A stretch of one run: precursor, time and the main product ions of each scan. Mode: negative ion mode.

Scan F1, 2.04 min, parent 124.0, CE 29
strong (>30%): 61.8 79.6 123.8
medium (5-30%): 61.2 91.8 92.9 104.0 104.8
weak (<5%): 59.8 90.9 93.8 105.8

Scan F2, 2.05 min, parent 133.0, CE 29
strong (>30%): 132.8
weak (<5%): 114.8

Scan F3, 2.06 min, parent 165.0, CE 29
strong (>30%): 136.9 146.9
medium (5-30%): 73.8 74.9 92.9 100.9 101.8 102.8 117.9 120.9 132.9 135.7 149.0 165.0

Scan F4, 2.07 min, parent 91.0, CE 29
strong (>30%): 90.7
weak (<5%): 59.9 76.9 83.9 89.0

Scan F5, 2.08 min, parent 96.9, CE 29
strong (>30%): 96.7
medium (5-30%): 52.7

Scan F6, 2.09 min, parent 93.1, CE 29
strong (>30%): 92.8
weak (<5%): 89.9

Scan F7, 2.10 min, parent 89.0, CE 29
strong (>30%): 88.8
medium (5-30%): 87.8

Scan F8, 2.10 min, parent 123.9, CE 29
strong (>30%): 61.8 79.1 79.8 123.7
medium (5-30%): 61.2 91.8 92.8 103.9 104.8 105.8
weak (<5%): 59.9

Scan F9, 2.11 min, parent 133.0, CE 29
strong (>30%): 132.9
weak (<5%): 114.8

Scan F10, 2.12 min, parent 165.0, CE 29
strong (>30%): 101.8 136.9 146.9
medium (5-30%): 73.9 74.8 92.9 100.9 120.8 132.2 132.9 135.8 148.1 149.0 165.0

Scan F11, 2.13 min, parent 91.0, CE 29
strong (>30%): 90.8
weak (<5%): 59.1 76.0

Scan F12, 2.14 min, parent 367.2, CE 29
strong (>30%): 191.1
medium (5-30%): 192.9

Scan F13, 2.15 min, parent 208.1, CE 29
strong (>30%): 164.0
medium (5-30%): 119.9 120.9 145.9 165.0 189.9
weak (<5%): 118.8 145.0 163.1 189.0 191.0 208.0

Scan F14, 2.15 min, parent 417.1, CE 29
strong (>30%): 208.0

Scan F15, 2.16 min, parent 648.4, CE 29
strong (>30%): 439.3 440.3
medium (5-30%): 438.4 456.4
weak (<5%): 455.5 457.5

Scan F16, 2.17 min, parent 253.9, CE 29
strong (>30%): 208.0
medium (5-30%): 207.0 235.0
weak (<5%): 236.2

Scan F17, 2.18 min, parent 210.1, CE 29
strong (>30%): 164.9
medium (5-30%): 120.0 120.9 122.0 145.9 147.1 163.9 166.1 191.0
weak (<5%): 163.0 190.1 192.1

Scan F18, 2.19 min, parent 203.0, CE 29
strong (>30%): 159.0
medium (5-30%): 115.8 142.1 185.9
weak (<5%): 160.1 172.9 203.0

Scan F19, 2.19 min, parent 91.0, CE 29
strong (>30%): 90.8
weak (<5%): 70.9

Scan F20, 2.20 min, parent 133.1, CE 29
strong (>30%): 132.9
weak (<5%): 100.9 114.9

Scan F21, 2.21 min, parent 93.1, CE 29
strong (>30%): 92.8
weak (<5%): 60.8 62.0

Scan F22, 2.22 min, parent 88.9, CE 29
strong (>30%): 88.8
weak (<5%): 58.9 70.9

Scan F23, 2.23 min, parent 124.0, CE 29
strong (>30%): 61.8 79.7 123.9
medium (5-30%): 61.1 78.9 92.0 103.8 104.9 105.9
weak (<5%): 59.6 90.6 92.9 97.0

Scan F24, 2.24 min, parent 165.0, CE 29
strong (>30%): 101.8 120.7 132.9 136.8 147.0 148.9
medium (5-30%): 73.8 74.8 92.8 101.1 102.8 135.9 147.8 164.9

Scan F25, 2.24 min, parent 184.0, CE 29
strong (>30%): 88.8 139.0 164.9 165.9
medium (5-30%): 89.8 120.0 121.0 132.8 140.0 141.0 146.0 146.9 155.0 163.7

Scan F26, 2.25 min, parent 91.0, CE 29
strong (>30%): 90.7
weak (<5%): 70.9

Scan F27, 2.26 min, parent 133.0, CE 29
strong (>30%): 132.9
weak (<5%): 113.9 114.9

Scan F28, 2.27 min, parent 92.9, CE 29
strong (>30%): 92.7
weak (<5%): 60.9

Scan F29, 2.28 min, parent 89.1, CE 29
strong (>30%): 88.8
medium (5-30%): 87.8

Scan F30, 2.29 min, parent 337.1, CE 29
strong (>30%): 172.9
medium (5-30%): 162.8
weak (<5%): 173.9

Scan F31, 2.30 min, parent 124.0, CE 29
strong (>30%): 61.8 79.6 123.9
medium (5-30%): 59.9 61.1 91.7 92.8 103.8 104.9 105.8
weak (<5%): 78.2

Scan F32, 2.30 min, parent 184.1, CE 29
strong (>30%): 88.8 139.0 141.0 155.0 165.0 165.9
medium (5-30%): 91.8 116.0 120.8 122.8 140.0 144.9 146.1 147.0

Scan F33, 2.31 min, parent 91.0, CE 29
strong (>30%): 90.7
weak (<5%): 60.9 72.0

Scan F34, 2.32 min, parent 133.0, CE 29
strong (>30%): 132.8
weak (<5%): 59.9 73.9 100.9 101.9 104.0 114.8 116.0

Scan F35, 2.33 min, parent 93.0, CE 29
strong (>30%): 92.7
weak (<5%): 61.9 71.9 72.9

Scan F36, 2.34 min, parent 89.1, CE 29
strong (>30%): 88.8
weak (<5%): 70.9 74.7

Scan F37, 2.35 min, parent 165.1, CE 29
strong (>30%): 101.8 136.9 146.7 148.9 165.0
medium (5-30%): 73.9 92.9 100.8 102.8 120.9 132.9 133.8 135.8 147.8

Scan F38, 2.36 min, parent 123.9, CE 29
strong (>30%): 61.8 79.5 105.0 123.8
medium (5-30%): 59.7 91.7 92.7 103.9 105.9
weak (<5%): 60.7 80.9

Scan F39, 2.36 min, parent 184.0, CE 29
strong (>30%): 88.7 138.9 139.9 140.9 155.0 165.0 166.0
medium (5-30%): 68.6 89.8 119.8 120.8 122.8 146.0 147.0

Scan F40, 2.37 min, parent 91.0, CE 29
strong (>30%): 90.8
weak (<5%): 71.9

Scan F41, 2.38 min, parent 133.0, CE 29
strong (>30%): 132.8
weak (<5%): 88.9 114.9

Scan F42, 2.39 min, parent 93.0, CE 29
strong (>30%): 92.8
weak (<5%): 72.9

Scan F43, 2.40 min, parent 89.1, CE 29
strong (>30%): 88.8
weak (<5%): 74.8

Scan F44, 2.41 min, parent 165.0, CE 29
strong (>30%): 101.9 120.9 136.9 146.9 148.9 165.0
medium (5-30%): 73.8 74.8 92.9 100.8 102.8 132.8 133.8 135.8

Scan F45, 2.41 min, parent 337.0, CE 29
strong (>30%): 190.9
medium (5-30%): 162.9 173.0

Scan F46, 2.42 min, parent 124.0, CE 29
strong (>30%): 61.8 79.3 79.9 104.9 123.8
medium (5-30%): 61.1 78.4 91.9 93.1 103.7 105.9
weak (<5%): 60.0

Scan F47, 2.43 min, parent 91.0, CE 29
strong (>30%): 90.8
medium (5-30%): 89.8

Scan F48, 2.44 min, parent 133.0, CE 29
strong (>30%): 132.9
weak (<5%): 100.9 114.9

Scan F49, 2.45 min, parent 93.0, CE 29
strong (>30%): 92.8
weak (<5%): 60.0 60.9 61.9 73.9

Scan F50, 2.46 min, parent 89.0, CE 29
strong (>30%): 88.8
medium (5-30%): 87.9

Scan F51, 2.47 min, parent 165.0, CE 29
strong (>30%): 101.0 101.9 120.8 132.9 136.8 147.0 148.9 164.9
medium (5-30%): 73.9 74.8 78.8 92.8 119.8 135.9

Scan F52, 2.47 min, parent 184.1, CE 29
strong (>30%): 88.8 139.0 140.0 140.9 145.8 164.8 165.9
medium (5-30%): 68.8 90.8 91.8 120.9 147.0 155.0 166.9

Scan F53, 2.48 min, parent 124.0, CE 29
strong (>30%): 61.8 79.6 123.9
medium (5-30%): 92.0 103.8 105.0 105.9
weak (<5%): 59.8 92.7

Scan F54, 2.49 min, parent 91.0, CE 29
strong (>30%): 90.8
weak (<5%): 59.9 70.9 89.0

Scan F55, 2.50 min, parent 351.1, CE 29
strong (>30%): 249.1
medium (5-30%): 112.9 231.0 250.1 333.1 334.0
weak (<5%): 175.0 267.0

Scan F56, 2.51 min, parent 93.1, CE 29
strong (>30%): 92.7
weak (<5%): 72.9

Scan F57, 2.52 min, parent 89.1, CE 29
strong (>30%): 88.8
medium (5-30%): 88.0

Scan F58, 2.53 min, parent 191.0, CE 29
strong (>30%): 175.8
medium (5-30%): 176.8 191.0

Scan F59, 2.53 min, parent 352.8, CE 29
strong (>30%): 190.9

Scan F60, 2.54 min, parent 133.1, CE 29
strong (>30%): 132.9
weak (<5%): 88.7 100.9 114.9

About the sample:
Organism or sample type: Nicotiana tabacum
Preparation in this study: Lyophilized leaf (6 mg) extracted in methanol with recovery standards on a MicroLab STAR system; split for LC and GC. LC-MS on Thermo LTQ in positive and negative ion modes.
Sample: strain: White Burley; material: leaf; method: LC-MS negative ion mode, Thermo LTQ
Project: M-CMV infected Nicotiana tabacum
